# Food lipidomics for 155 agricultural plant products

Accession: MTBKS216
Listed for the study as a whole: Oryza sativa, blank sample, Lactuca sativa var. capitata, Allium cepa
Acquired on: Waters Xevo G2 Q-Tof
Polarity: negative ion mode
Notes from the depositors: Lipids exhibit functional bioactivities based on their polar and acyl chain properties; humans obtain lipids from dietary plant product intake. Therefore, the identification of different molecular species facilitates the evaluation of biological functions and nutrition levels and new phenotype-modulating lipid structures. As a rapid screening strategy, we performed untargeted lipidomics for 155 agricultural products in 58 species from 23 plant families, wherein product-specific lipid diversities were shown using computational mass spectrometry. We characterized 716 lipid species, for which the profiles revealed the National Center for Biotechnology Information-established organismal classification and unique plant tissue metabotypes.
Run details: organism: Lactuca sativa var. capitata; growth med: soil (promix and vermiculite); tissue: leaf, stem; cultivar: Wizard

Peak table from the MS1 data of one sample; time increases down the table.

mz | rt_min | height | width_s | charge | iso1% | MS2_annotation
176.844 | 0.65 | 9.1e2 | 8 | - | - |
162.839 | 0.74 | 7.1e2 | 7 | - | - |
176.845 | 0.86 | 7.8e2 | 3 | - | - |
180.839 | 0.89 | 7.2e2 | 4 | - | - |
160.844 | 1.16 | 6.9e2 | 3 | - | - |
187.860 | 1.22 | 7.2e2 | 5 | - | - |
721.366 | 1.25 | 9.6e2 | 6 | 1 | 59 |
180.840 | 1.29 | 9.0e2 | 1 | - | - |
176.844 | 1.30 | 9.4e2 | 18 | - | - |
187.861 | 1.42 | 8.5e2 | 9 | - | - |
549.284 | 1.50 | 1.4e3 | 4 | 1 | 20 |
560.320 | 1.50 | 1.5e3 | 4 | - | - |
180.841 | 1.51 | 7.3e2 | 10 | - | - |
178.843 | 1.53 | 1.8e3 | 17 | - | - |
176.842 | 1.54 | 8.4e2 | 2 | - | - |
576.300 | 1.58 | 8.5e2 | 4 | 1 | 36 |
559.313 | 1.58 | 5.4e3 | 10 | 1 | 30 |
549.283 | 1.59 | 1.8e3 | 4 | - | - |
513.307 | 1.59 | 1.8e3 | 5 | 1 | 32 |
109.041 | 1.65 | 7.1e2 | 3 | - | - |
397.065 | 1.75 | 8.0e2 | 5 | - | - |
271.192 | 1.76 | 5.2e4 | 5 | 1 | 18 |
199.170 | 1.76 | 6.4e3 | 4 | - | - |
432.029 | 1.76 | 7.6e2 | 6 | - | - |
399.065 | 1.76 | 7.3e2 | 3 | - | - |
485.283 | 1.79 | 2.6e4 | 4 | 1 | 38 |
257.817 | 1.90 | 7.6e2 | 1 | - | - |
452.275 | 1.92 | 7.0e2 | 3 | 1 | 10 |
178.841 | 2.01 | 1.1e3 | 4 | - | - |
180.841 | 2.01 | 6.9e2 | 4 | - | - |
285.207 | 2.03 | 7.5e3 | 4 | 1 | 16 | C16H29O4-
199.173 | 2.03 | 7.3e2 | 2 | - | - |
109.041 | 2.09 | 8.1e2 | 2 | - | - |
493.296 | 2.15 | 5.7e3 | 5 | 1 | 32 |
610.375 | 2.16 | 6.9e3 | 5 | 1 | 32 |
176.844 | 2.21 | 9.9e2 | 16 | - | - |
160.842 | 2.23 | 6.9e2 | 2 | - | - |
178.842 | 2.27 | 1.7e3 | 17 | - | - |
660.426 | 2.28 | 1.5e3 | 4 | - | - |
299.224 | 2.29 | 3.4e3 | 3 | - | - |
754.461 | 2.31 | 1.0e3 | 4 | - | - |
770.455 | 2.32 | 2.8e3 | 3 | - | - |
753.445 | 2.33 | 2.3e3 | 4 | - | - |
771.457 | 2.33 | 1.1e3 | 3 | 1 | 33 |
676.421 | 2.34 | 9.1e2 | 4 | - | - |
743.415 | 2.34 | 1.2e3 | 3 | - | - |
754.452 | 2.34 | 8.7e2 | 4 | - | - |
676.433 | 2.35 | 8.3e2 | 3 | - | - |
197.809 | 2.36 | 7.8e2 | 8 | - | - |
277.218 | 2.38 | 3.4e3 | 3 | 1 | 23 |
658.403 | 2.39 | 1.1e3 | 2 | - | - |
197.807 | 2.39 | 8.8e2 | 6 | - | - |
774.447 | 2.40 | 7.0e2 | 2 | - | - |
782.462 | 2.41 | 1.3e3 | 4 | - | - |
645.416 | 2.42 | 3.6e3 | 4 | 1 | 50 |
635.388 | 2.42 | 9.8e2 | 3 | 1 | 52 |
176.844 | 2.46 | 9.1e2 | 8 | - | - |
637.429 | 2.47 | 1.3e3 | 3 | - | - |
746.462 | 2.50 | 2.7e3 | 3 | 1 | 41 |
176.846 | 2.52 | 1.0e3 | 2 | - | - |
646.419 | 2.53 | 7.7e2 | 3 | - | - |
652.420 | 2.53 | 1.9e3 | 4 | 1 | 30 |
755.451 | 2.54 | 8.8e2 | 5 | 1 | 54 |
635.392 | 2.55 | 1.0e3 | 4 | - | - |
635.404 | 2.57 | 1.2e3 | 3 | 1 | 43 |
634.409 | 2.57 | 2.2e3 | 4 | - | - |
197.809 | 2.60 | 7.4e2 | 5 | - | - |
180.838 | 2.61 | 8.6e2 | 2 | - | - |
784.478 | 2.63 | 4.6e3 | 3 | 1 | 50 |
219.847 | 2.67 | 7.3e2 | 3 | - | - |
279.233 | 2.67 | 3.8e3 | 3 | 1 | 20 |
176.843 | 2.67 | 1.0e3 | 14 | - | - |
199.804 | 2.67 | 7.0e2 | 4 | - | - |
987.547 | 2.69 | 7.6e2 | 4 | - | - |
645.417 | 2.69 | 7.7e2 | 7 | - | - |
967.568 | 2.70 | 1.9e3 | 4 | - | - |
109.040 | 2.70 | 9.4e2 | 6 | - | - |
1013.580 | 2.70 | 8.5e2 | 4 | - | - |
180.838 | 2.70 | 8.2e2 | 3 | - | - |
997.569 | 2.70 | 1.2e3 | 5 | 1 | 70 |
951.564 | 2.70 | 8.4e2 | 3 | - | - |
1003.543 | 2.71 | 7.4e2 | 3 | 1 | 54 |
968.571 | 2.71 | 1.1e3 | 3 | - | - |
1014.575 | 2.71 | 9.0e2 | 4 | - | - |
1013.566 | 2.72 | 8.6e2 | 3 | - | - |
195.811 | 2.77 | 9.3e2 | 10 | - | - |
327.251 | 2.77 | 1.1e3 | 2 | - | - |
695.461 | 2.77 | 8.5e2 | 2 | 1 | 36 |
199.804 | 2.77 | 8.0e2 | 2 | - | - |
760.477 | 2.79 | 5.5e3 | 3 | 1 | 52 |
798.491 | 2.79 | 2.3e3 | 2 | - | - |
109.041 | 2.80 | 7.5e2 | 13 | - | - |
799.495 | 2.80 | 7.2e2 | 3 | - | - |
197.809 | 2.87 | 1.3e3 | 9 | - | - |
997.572 | 2.87 | 7.2e2 | 3 | - | - |
255.232 | 2.87 | 1.6e3 | 3 | - | - |
178.842 | 2.90 | 1.5e3 | 7 | - | - |
856.534 | 2.90 | 3.1e3 | 4 | 1 | 65 |
840.536 | 2.90 | 1.0e3 | 4 | - | - |
833.496 | 2.92 | 6.9e2 | 2 | - | - |
827.503 | 2.92 | 7.5e2 | 2 | - | - |
831.493 | 2.92 | 7.2e2 | 3 | - | - |
851.517 | 2.94 | 2.7e3 | 4 | - | - |
787.500 | 2.94 | 9.6e2 | 4 | 1 | 66 |
903.483 | 2.94 | 7.5e2 | 3 | - | - |
805.509 | 2.94 | 2.2e3 | 4 | - | - |
841.485 | 2.94 | 1.8e3 | 4 | 1 | 63 |
774.495 | 2.94 | 1.7e3 | 2 | 1 | 50 |
833.507 | 2.94 | 1.1e3 | 5 | 1 | 47 |
868.507 | 2.95 | 1.1e3 | 3 | - | - |
806.518 | 2.95 | 1.1e3 | 3 | 1 | 46 |
835.519 | 2.96 | 4.4e3 | 5 | 1 | 51 |
852.513 | 2.96 | 2.9e3 | 4 | 1 | 39 |
825.490 | 2.96 | 1.9e3 | 5 | 1 | 62 |
789.514 | 2.96 | 1.3e3 | 4 | - | - |
195.811 | 2.96 | 1.0e3 | 16 | - | - |
827.491 | 2.98 | 1.0e3 | 4 | - | - |
829.524 | 2.99 | 7.1e2 | 5 | - | - |
197.808 | 3.00 | 1.2e3 | 20 | - | - |
178.844 | 3.01 | 1.1e3 | 2 | - | - |
671.464 | 3.02 | 7.0e2 | 1 | - | - |
840.538 | 3.05 | 7.8e2 | 3 | 1 | 64 |
199.804 | 3.05 | 7.2e2 | 5 | - | - |
946.597 | 3.06 | 1.1e3 | 4 | - | - |
859.547 | 3.07 | 3.4e3 | 4 | 1 | 37 |
858.550 | 3.08 | 7.8e3 | 4 | 1 | 54 |
842.555 | 3.08 | 1.1e3 | 5 | - | - |
811.469 | 3.10 | 1.5e3 | 5 | - | - |
838.527 | 3.13 | 8.1e2 | 2 | 1 | 79 |
835.533 | 3.13 | 1.7e3 | 4 | - | - |
805.531 | 3.13 | 9.5e2 | 4 | - | - |
109.039 | 3.13 | 9.1e2 | 2 | - | - |
619.422 | 3.15 | 6.4e3 | 3 | 1 | 51 |
180.839 | 3.15 | 7.4e2 | 11 | - | - |
609.394 | 3.16 | 1.6e3 | 4 | 1 | 52 |
837.484 | 3.21 | 1.4e5 | 4 | 1 | 53 |
935.448 | 3.21 | 1.9e3 | 7 | 1 | 52 |
787.472 | 3.22 | 1.6e3 | 5 | - | - |
836.551 | 3.22 | 1.0e3 | 4 | - | - |
818.550 | 3.23 | 9.6e2 | 7 | - | - |
834.554 | 3.24 | 4.7e3 | 6 | - | - |
826.500 | 3.24 | 7.0e2 | 4 | - | - |
607.423 | 3.25 | 6.8e3 | 4 | - | - |
953.552 | 3.25 | 1.4e3 | 4 | - | - |
597.395 | 3.26 | 9.6e2 | 3 | - | - |
619.423 | 3.29 | 1.2e4 | 4 | 1 | 43 |
813.485 | 3.29 | 1.2e4 | 4 | 1 | 50 |
736.493 | 3.31 | 5.5e3 | 5 | 1 | 54 |
609.391 | 3.31 | 1.5e3 | 5 | - | - |
180.840 | 3.33 | 1.3e3 | 6 | - | - |
176.843 | 3.33 | 1.3e3 | 12 | - | - |
633.435 | 3.33 | 1.1e3 | 5 | - | - |
841.550 | 3.33 | 8.0e2 | 4 | - | - |
765.471 | 3.34 | 2.4e3 | 5 | 1 | 39 |
178.842 | 3.34 | 1.8e3 | 19 | - | - |
824.549 | 3.34 | 1.6e3 | 5 | - | - |
283.263 | 3.34 | 1.5e3 | 4 | - | - |
739.458 | 3.34 | 1.3e3 | 3 | - | - |
839.498 | 3.37 | 6.9e4 | 5 | 1 | 53 |
622.437 | 3.37 | 7.7e3 | 7 | 1 | 31 |
801.480 | 3.37 | 3.4e3 | 5 | 1 | 52 |
967.562 | 3.37 | 1.5e3 | 4 | 1 | 57 |
937.463 | 3.37 | 1.5e3 | 5 | 1 | 42 |
621.436 | 3.40 | 2.3e4 | 5 | 1 | 38 |
611.409 | 3.40 | 2.9e3 | 6 | 1 | 36 |
855.500 | 3.41 | 5.0e3 | 5 | 1 | 50 |
955.561 | 3.43 | 1.9e3 | 5 | 1 | 62 |
813.482 | 3.43 | 1.4e3 | 4 | - | - |
998.551 | 3.45 | 1.2e3 | 4 | - | - |
997.550 | 3.45 | 9.8e2 | 3 | - | - |
738.508 | 3.46 | 1.2e4 | 4 | - | - | C41H74NO8P [M-H]-
865.509 | 3.46 | 3.0e3 | 2 | - | - |
740.513 | 3.46 | 1.5e3 | 5 | - | - |
705.447 | 3.48 | 6.8e3 | 4 | 1 | 37 |
913.459 | 3.48 | 1.7e3 | 5 | - | - |
767.485 | 3.48 | 1.2e3 | 6 | - | - |
815.496 | 3.50 | 1.4e5 | 6 | 1 | 53 |
819.502 | 3.50 | 2.3e3 | 10 | 1 | 28 |
981.577 | 3.53 | 1.7e5 | 7 | 1 | 60 |
1483.945 | 3.53 | 2.4e4 | 6 | - | - |
935.571 | 3.53 | 1.4e4 | 7 | 1 | 57 |
995.591 | 3.53 | 4.5e3 | 9 | 1 | 77 |
831.504 | 3.53 | 3.9e3 | 10 | 1 | 47 |
1583.987 | 3.53 | 1.1e3 | 6 | - | - |
741.469 | 3.56 | 7.2e4 | 7 | 1 | 45 |
1486.957 | 3.56 | 3.7e3 | 8 | - | - |
791.495 | 3.59 | 4.4e3 | 7 | 1 | 27 |
857.518 | 3.59 | 3.3e3 | 7 | - | - |
743.484 | 3.62 | 8.0e4 | 12 | 1 | 42 | C40H73O10P [M-H]-
822.525 | 3.62 | 1.3e4 | 6 | 1 | 43 | PC 36:6, C44H76NO8P [M+HCOO]-
1487.967 | 3.62 | 1.1e4 | 6 | 1 | 85 |
734.471 | 3.62 | 5.9e3 | 4 | - | - |
736.480 | 3.62 | 9.2e2 | 6 | - | - |
746.492 | 3.64 | 1.9e3 | 10 | - | - |
829.520 | 3.64 | 1.1e3 | 6 | - | - |
817.512 | 3.66 | 4.2e4 | 5 | 1 | 49 |
707.464 | 3.66 | 3.4e4 | 5 | 1 | 45 | C40H68O8P-
731.548 | 3.66 | 6.2e3 | 6 | - | - |
1451.945 | 3.66 | 2.1e3 | 6 | - | - |
766.520 | 3.66 | 1.3e3 | 8 | - | - |
